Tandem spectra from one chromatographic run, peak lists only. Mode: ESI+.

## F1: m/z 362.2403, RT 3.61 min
# very strong, above 50% of base peak
362.240

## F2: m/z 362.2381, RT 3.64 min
# very strong, above 50% of base peak
362.240
# medium, 4-15%
361.182

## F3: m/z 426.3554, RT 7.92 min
# very strong, above 50% of base peak
307.262
# strong, 15-50%
426.357
# medium, 4-15%
409.372 309.265 308.267 135.116

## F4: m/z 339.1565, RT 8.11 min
# very strong, above 50% of base peak
296.306 295.311 142.939
# strong, 15-50%
98.089

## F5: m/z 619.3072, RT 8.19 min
# very strong, above 50% of base peak
619.309
# medium, 4-15%
499.357
# weak, below 4%
539.351 500.361

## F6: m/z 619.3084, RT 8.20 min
# very strong, above 50% of base peak
619.309
# medium, 4-15%
500.355 499.359
# weak, below 4%
617.373 539.357

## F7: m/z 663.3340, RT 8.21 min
# very strong, above 50% of base peak
663.335
# medium, 4-15%
543.381
# weak, below 4%
661.408 583.379 562.403 544.387

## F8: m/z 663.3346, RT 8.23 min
# very strong, above 50% of base peak
663.334
# medium, 4-15%
543.381
# weak, below 4%
563.401 562.396 544.383 371.160 177.111

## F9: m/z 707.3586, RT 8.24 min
# very strong, above 50% of base peak
707.359
# medium, 4-15%
607.427
# weak, below 4%
588.412

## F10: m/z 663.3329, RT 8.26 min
# very strong, above 50% of base peak
663.332
# medium, 4-15%
661.436 563.410 543.385

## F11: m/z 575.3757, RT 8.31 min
# very strong, above 50% of base peak
575.376
# weak, below 4%
573.399

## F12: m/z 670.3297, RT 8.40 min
# very strong, above 50% of base peak
670.331
# weak, below 4%
667.416 666.921

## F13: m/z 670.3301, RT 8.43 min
# very strong, above 50% of base peak
670.331

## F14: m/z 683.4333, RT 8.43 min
# very strong, above 50% of base peak
683.433

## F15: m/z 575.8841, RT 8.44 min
# very strong, above 50% of base peak
366.184 280.142 133.088
# strong, 15-50%
333.184 177.111

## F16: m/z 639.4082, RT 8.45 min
# very strong, above 50% of base peak
639.408
# weak, below 4%
199.094

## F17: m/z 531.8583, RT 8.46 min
# very strong, above 50% of base peak
289.159 177.111 144.078 133.084
# strong, 15-50%
529.384 421.243 333.187 280.142

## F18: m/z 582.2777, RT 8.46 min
# very strong, above 50% of base peak
582.278
# weak, below 4%
579.370 133.087

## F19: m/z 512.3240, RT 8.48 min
# very strong, above 50% of base peak
512.323
# medium, 4-15%
333.192 177.112 166.089 144.077 133.087
# weak, below 4%
509.327 389.209 377.206 289.161 205.000

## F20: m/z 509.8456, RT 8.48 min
# very strong, above 50% of base peak
507.328
# strong, 15-50%
508.330
# medium, 4-15%
391.214 389.215 387.221 377.211 333.188 177.112 166.089 144.076 133.088 102.069

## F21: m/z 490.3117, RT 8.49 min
# very strong, above 50% of base peak
490.310
# strong, 15-50%
488.361 487.358
# medium, 4-15%
487.804 487.300 481.256 377.213 333.190 177.111 133.085
# weak, below 4%
451.208 289.158 280.141 166.086

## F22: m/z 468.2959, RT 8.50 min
# very strong, above 50% of base peak
468.295
# medium, 4-15%
465.295 333.190 289.160 166.089 144.073 133.088

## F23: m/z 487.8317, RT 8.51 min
# very strong, above 50% of base peak
485.339 188.101 177.110 166.088 144.075 133.085
# strong, 15-50%
377.220 289.154

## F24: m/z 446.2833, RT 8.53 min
# very strong, above 50% of base peak
446.282
# strong, 15-50%
444.335 443.332
# medium, 4-15%
422.242 377.215 333.178 289.160 177.111 144.073

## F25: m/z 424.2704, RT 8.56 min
# very strong, above 50% of base peak
424.270 324.322
# strong, 15-50%
385.175 309.275

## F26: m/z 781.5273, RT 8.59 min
# very strong, above 50% of base peak
781.527

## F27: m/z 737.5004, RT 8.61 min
# very strong, above 50% of base peak
737.500

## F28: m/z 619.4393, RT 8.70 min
# very strong, above 50% of base peak
619.438
# weak, below 4%
561.398

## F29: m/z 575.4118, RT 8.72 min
# very strong, above 50% of base peak
575.413
# medium, 4-15%
283.262
# weak, below 4%
573.458 572.448 285.269 284.267 216.134 215.126

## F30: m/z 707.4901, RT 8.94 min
# very strong, above 50% of base peak
707.487

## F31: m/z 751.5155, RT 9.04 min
# very strong, above 50% of base peak
751.516
# weak, below 4%
280.152

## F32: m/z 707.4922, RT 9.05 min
# very strong, above 50% of base peak
707.492

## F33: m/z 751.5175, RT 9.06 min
# very strong, above 50% of base peak
751.517

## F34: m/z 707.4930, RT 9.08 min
# very strong, above 50% of base peak
707.492
# weak, below 4%
133.085

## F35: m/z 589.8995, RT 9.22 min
# very strong, above 50% of base peak
377.208 221.136 188.100 177.111 166.085 144.078 133.086

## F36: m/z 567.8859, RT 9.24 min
# very strong, above 50% of base peak
377.213 334.189 333.185 214.142 177.110 166.091 133.084
# strong, 15-50%
471.328 427.305 144.079

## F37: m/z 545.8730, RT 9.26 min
# very strong, above 50% of base peak
377.213 289.163 177.110 166.091 144.076 133.087
# strong, 15-50%
525.293 399.260 333.180 221.135

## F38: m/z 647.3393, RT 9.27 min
# very strong, above 50% of base peak
647.338
# medium, 4-15%
527.385
# weak, below 4%
283.259

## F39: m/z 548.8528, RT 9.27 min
# very strong, above 50% of base peak
548.851
# medium, 4-15%
546.401 177.111 144.077 133.084

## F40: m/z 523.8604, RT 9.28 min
# very strong, above 50% of base peak
333.187 177.111 133.085
# strong, 15-50%
481.260 421.230 377.214 283.262 199.135 166.087 144.076

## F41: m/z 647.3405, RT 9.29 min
# very strong, above 50% of base peak
647.340
# medium, 4-15%
527.386
# weak, below 4%
528.397

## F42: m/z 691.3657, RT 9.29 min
# very strong, above 50% of base peak
691.365
# medium, 4-15%
571.415
# weak, below 4%
572.413

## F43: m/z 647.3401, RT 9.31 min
# very strong, above 50% of base peak
647.340
# medium, 4-15%
527.389
# weak, below 4%
567.386 528.394 239.084

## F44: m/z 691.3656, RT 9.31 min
# very strong, above 50% of base peak
691.366
# medium, 4-15%
571.416

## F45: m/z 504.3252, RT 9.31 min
# very strong, above 50% of base peak
504.325
# medium, 4-15%
502.374 501.371 501.318 481.257 377.214 333.186 221.136 144.078 133.088

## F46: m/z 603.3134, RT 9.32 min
# very strong, above 50% of base peak
603.313
# medium, 4-15%
483.368
# weak, below 4%
523.359 311.292

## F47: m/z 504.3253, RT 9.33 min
# very strong, above 50% of base peak
504.326
# medium, 4-15%
502.374 501.372 399.264 333.185 188.105 177.114 144.077 133.086

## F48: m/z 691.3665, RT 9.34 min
# very strong, above 50% of base peak
691.367
# medium, 4-15%
571.416
# weak, below 4%
591.437

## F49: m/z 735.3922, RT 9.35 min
# very strong, above 50% of base peak
735.395
# medium, 4-15%
634.455

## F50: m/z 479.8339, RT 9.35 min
# very strong, above 50% of base peak
177.111 144.075 133.085
# strong, 15-50%
437.225 421.237 377.211 333.188 221.140 178.108 102.067

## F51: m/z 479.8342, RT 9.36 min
# very strong, above 50% of base peak
333.189 177.111 133.086
# strong, 15-50%
377.216 334.182 331.177 289.162 287.144 221.134 188.105 144.077 117.091

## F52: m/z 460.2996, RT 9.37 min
# very strong, above 50% of base peak
460.299
# medium, 4-15%
457.802 333.194 177.112 144.077 133.085

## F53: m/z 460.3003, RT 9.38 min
# very strong, above 50% of base peak
460.298
# medium, 4-15%
458.358 457.350 377.215 333.189 221.143 177.110 144.076 133.087

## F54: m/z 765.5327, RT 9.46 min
# very strong, above 50% of base peak
765.532

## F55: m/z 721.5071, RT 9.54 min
# very strong, above 50% of base peak
721.505

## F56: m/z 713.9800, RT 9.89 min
# very strong, above 50% of base peak
377.209 144.076 133.086
# strong, 15-50%
221.138 210.113 177.112

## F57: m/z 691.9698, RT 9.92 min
# very strong, above 50% of base peak
333.187 289.161 221.134 177.112 166.087 144.076 133.084
# strong, 15-50%
377.216 210.113 188.102 124.081

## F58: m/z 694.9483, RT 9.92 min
# very strong, above 50% of base peak
694.948
# strong, 15-50%
691.492 177.113
# medium, 4-15%
692.497 485.344 377.202 333.188 188.100 166.088

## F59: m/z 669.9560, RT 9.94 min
# very strong, above 50% of base peak
221.137 177.111 166.089 144.077 133.085
# strong, 15-50%
485.337 421.236 377.212 375.187 333.186 289.166 210.113 199.124 199.092 188.099 117.090

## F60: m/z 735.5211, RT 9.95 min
# very strong, above 50% of base peak
735.521
# weak, below 4%
177.113

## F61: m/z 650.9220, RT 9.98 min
# very strong, above 50% of base peak
650.922
# strong, 15-50%
648.473 647.461
# medium, 4-15%
377.216 333.185 287.147 177.113 133.085
# weak, below 4%
210.118 144.080

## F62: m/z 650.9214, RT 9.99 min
# very strong, above 50% of base peak
650.922 647.464
# strong, 15-50%
648.471
# medium, 4-15%
377.202 333.190 283.251 221.135 188.101 177.108 166.091 133.085

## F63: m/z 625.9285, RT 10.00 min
# very strong, above 50% of base peak
177.111 166.089 133.084
# strong, 15-50%
421.238 377.213 221.143 188.107 144.077

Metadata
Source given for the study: Homo sapiens
MS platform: maXis
Health: no asthma
Material: child mattress dust
Study: Mattress Dust
Repository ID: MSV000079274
